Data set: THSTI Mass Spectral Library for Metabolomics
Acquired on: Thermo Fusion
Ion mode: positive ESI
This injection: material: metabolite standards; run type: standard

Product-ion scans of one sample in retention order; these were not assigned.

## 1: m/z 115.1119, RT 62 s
91.058	999
96.996	255
90.949	242
81.001	111
95.016	71
50.939	64
93.992	60
70.050	58
80.115	57
64.883	55

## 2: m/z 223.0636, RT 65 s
165.912	999
104.096	860
177.958	845
61.021	815
86.927	804
221.047	781
133.064	747

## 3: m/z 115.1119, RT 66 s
91.058	999
96.996	225
90.948	118
95.017	92
66.893	57
67.058	54
92.058	50
57.983	49

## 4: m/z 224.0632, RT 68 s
209.013	999
110.071	306
185.034	293
180.180	290
65.026	288
168.933	265

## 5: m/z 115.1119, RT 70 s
91.058	999
90.948	276
96.996	110
95.017	96
81.001	79
96.972	73
64.977	71
55.892	68
92.058	65
90.946	59

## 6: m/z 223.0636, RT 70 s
209.013	999
164.155	503
106.084	469
99.907	438
88.119	429

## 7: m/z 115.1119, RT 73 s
91.058	999
96.996	116
81.001	107
92.057	99
90.948	86
95.017	74
93.037	51
69.019	50
76.872	49

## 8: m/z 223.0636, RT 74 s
173.524	999
167.717	164
64.793	164
68.677	163
88.342	160
52.484	158
180.929	146
51.945	146
120.432	145

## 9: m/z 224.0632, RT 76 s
209.013	999
155.976	939
176.934	672
165.130	669
116.088	547

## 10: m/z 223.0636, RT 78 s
173.526	999
132.960	236
124.218	231
67.161	197
56.865	182
149.561	182
149.025	177
204.955	166
95.566	163
98.368	163

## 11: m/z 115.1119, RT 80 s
91.058	999
95.017	190
90.948	174
81.001	84
96.996	78
59.040	43

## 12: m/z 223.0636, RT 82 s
173.525	999
120.601	205
96.084	186
210.179	184
80.692	170
59.437	168
64.649	162
67.097	152

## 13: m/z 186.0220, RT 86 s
104.051	999
168.013	391
95.050	213
186.024	103
105.046	40

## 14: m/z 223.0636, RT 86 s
209.013	999
91.058	279
56.961	251
53.943	251

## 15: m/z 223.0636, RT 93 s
173.524	999
88.433	242
132.572	226
96.479	214
81.220	201
84.305	199
218.084	199
59.657	198
55.711	191
201.086	191
131.252	189
82.581	185
88.936	177

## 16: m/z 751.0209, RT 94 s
288.945	999
552.747	209
384.965	197
605.455	177
96.111	169
597.038	166

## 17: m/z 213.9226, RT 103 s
173.519	999
173.528	596
169.933	122
209.831	66
115.175	63
99.440	61
83.761	60
54.522	59
55.607	54
78.335	54
102.517	51
97.037	51

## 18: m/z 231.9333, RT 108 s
169.934	999
172.152	345
90.104	242
60.998	221

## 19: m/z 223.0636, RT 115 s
209.013	999
86.962	432
90.013	425
63.958	399
156.121	389

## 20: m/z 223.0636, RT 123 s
209.013	999
62.018	271
168.177	265
184.798	265
69.927	260
105.080	260

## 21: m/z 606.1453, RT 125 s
293.045	999
381.060	443
246.029	356
184.028	330
202.039	302
311.055	274
399.071	196
270.029	130
226.038	121
357.061	110
228.018	102
339.050	98
337.074	86
294.051	61
288.042	55
265.052	52
264.041	48
166.018	38

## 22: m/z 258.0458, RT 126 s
144.052	999
162.062	530
186.062	82
78.964	68
198.168	65
91.869	63
165.198	62
105.976	59
86.914	57
50.051	52

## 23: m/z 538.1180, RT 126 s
137.046	999
308.343	41
61.974	39
97.029	37
333.108	34

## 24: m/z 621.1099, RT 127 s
286.001	999
327.028	815
284.995	631
303.004	530
241.003	495
283.037	410
309.017	332
329.045	256
281.024	248
200.002	237
243.992	214
282.032	212
198.994	210
311.035	200
324.043	180
215.997	163
197.986	110
170.999	93
260.995	88
242.012	87
217.005	80
218.012	74

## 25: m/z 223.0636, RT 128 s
209.013	999
56.014	191
55.930	190
54.034	177

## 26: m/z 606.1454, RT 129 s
293.045	999
381.061	448
184.028	398
311.055	393
246.029	347
202.039	301
399.072	191
226.040	150
339.052	147
228.020	121
270.031	113
337.074	112
357.062	81
288.041	42
382.066	39
166.019	34
265.051	31

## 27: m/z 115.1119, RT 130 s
91.058	999
95.017	169
96.996	160
90.948	88
81.001	52
108.959	43
96.914	36

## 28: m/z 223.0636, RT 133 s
209.013	999
137.844	205
50.921	197
116.888	194
129.892	186
219.124	186
144.887	178

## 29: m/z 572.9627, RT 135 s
319.991	999
399.948	904
320.999	444
244.944	174
262.954	66
338.001	59
400.951	59
319.004	48

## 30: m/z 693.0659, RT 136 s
174.022	999
156.012	83

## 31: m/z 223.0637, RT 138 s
173.521	999
209.012	329
57.154	199
185.498	197
206.660	195
91.058	193
54.473	177
91.209	171
112.294	160
61.633	160
71.194	150
78.030	150
72.571	148
70.515	145
70.564	144

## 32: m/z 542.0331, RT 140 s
307.060	999
289.052	310
196.005	150
387.019	133
308.064	109
187.919	92
217.115	82
386.283	80
383.074	78
489.587	76
353.087	69
59.948	67
349.206	67
217.836	66

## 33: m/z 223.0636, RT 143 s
100.893	999
85.985	896
104.099	888
204.104	814
89.870	767
152.164	749
78.001	725
53.065	718
91.058	698
209.883	685

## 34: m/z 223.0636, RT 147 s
91.058	999
132.959	494
86.985	451

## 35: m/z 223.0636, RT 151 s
209.013	999
91.058	203
192.965	200
218.011	184
101.132	177
190.189	176
110.906	171

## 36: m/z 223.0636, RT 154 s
173.522	999
78.909	177
140.197	152
207.144	150
129.595	149
134.434	146
66.371	145
72.572	140
149.357	135
69.793	132

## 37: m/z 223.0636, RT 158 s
91.058	999
122.958	711
220.961	677
112.052	655
80.061	646
174.954	642
214.229	638
196.991	615

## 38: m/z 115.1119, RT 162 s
91.058	999
96.996	172
95.017	163
90.948	85
81.001	73
108.959	57
76.024	44
54.901	38
62.887	38
94.877	38

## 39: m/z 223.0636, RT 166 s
209.013	999
177.091	243
167.795	234
156.871	234
204.090	233
141.980	210
104.918	199
94.895	195
195.914	194
98.051	188

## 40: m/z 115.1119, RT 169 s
91.058	999
95.017	201
90.948	179
96.996	158
81.001	89
108.959	65
92.058	53
93.037	51

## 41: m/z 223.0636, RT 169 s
209.013	999
119.900	212
145.106	202
196.050	195
133.134	179
205.901	171

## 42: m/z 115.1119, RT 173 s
91.058	999
90.948	156
96.996	151
81.001	113
95.017	71
105.074	41
85.893	36
85.003	36

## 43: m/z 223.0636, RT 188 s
173.523	999
209.013	789
91.058	217
116.666	181
138.770	171
108.765	169
83.143	168
73.441	163
77.652	158
148.802	157
68.150	155
66.537	151
63.543	150
150.830	145
59.481	144
67.237	143
71.117	141
55.430	134
52.617	133

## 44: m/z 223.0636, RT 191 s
209.013	999
168.839	242
150.869	228
203.854	206
94.992	184
141.893	178

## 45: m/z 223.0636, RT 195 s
209.013	999
149.024	256
98.864	241
90.998	234

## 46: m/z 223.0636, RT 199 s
209.013	999
162.117	210
91.058	208
92.004	198
103.924	195
184.211	187
50.045	174
140.142	174

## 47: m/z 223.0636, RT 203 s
209.013	999
63.895	187
209.003	176
91.058	174

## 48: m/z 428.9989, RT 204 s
236.971	999
220.976	765
264.966	141
401.004	128
254.981	87
238.986	82
382.993	77

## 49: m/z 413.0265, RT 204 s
84.960	999
267.003	657
248.993	563
239.009	529
257.019	334
268.018	146
221.000	143
237.979	74
385.034	60
102.971	50
255.987	46
162.140	40
101.023	39
264.958	39
180.215	37
187.172	34
145.040	34
68.938	33

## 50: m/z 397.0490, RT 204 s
251.026	999
223.031	867
241.042	611
233.016	578
369.057	277
205.022	82
325.379	54
189.931	49
228.803	47
103.946	44
270.212	42
126.035	41
143.030	39

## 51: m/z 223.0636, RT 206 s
209.013	999
213.952	215
137.129	196
189.812	196

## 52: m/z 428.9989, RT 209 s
236.971	999
220.976	784
264.967	190
157.990	74
382.997	68
341.962	63
186.079	60
138.850	57
87.960	56
67.906	48
76.033	48

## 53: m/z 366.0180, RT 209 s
142.019	999
160.030	882
239.009	193
257.020	168
124.008	150
219.997	103
178.040	98
238.008	97
221.000	37

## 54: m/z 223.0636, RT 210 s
209.013	999
69.891	638
57.072	579
66.887	572
97.965	568
93.946	505

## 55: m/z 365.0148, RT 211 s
142.018	999
160.028	816
219.995	191
124.008	149
238.007	131
178.040	95

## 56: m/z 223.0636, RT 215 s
209.013	999
63.982	459
184.200	455
69.925	435
148.068	418

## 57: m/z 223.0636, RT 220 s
209.013	999
84.960	482
76.882	339
65.981	338
168.832	288
113.913	280
54.074	235

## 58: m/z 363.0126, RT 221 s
214.002	999
195.992	295
232.013	244
84.960	140
177.981	63
241.999	49
215.007	33

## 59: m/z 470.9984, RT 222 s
367.994	999
349.983	357
314.970	284
305.993	211
287.983	203
122.024	168
277.998	97
332.983	89
368.999	77
269.975	76
259.990	70
350.992	70

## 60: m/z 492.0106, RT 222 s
214.002	999
335.018	968
195.993	342
232.015	232
353.032	231
317.010	108
386.465	66
95.942	60
51.077	60
263.182	59
355.921	56

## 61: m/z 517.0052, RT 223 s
367.994	999
349.983	568
305.997	99
287.985	96
286.967	57
91.114	52
368.995	50
317.097	45
395.409	44

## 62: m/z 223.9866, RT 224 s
84.960	999
209.012	263
177.983	226
58.978	208
214.004	205
130.102	198
198.085	153
203.021	150

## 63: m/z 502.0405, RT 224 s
214.002	999
335.020	971
195.993	245
367.997	231
349.986	200
241.999	174
232.014	126
211.772	115
58.982	115
84.987	99
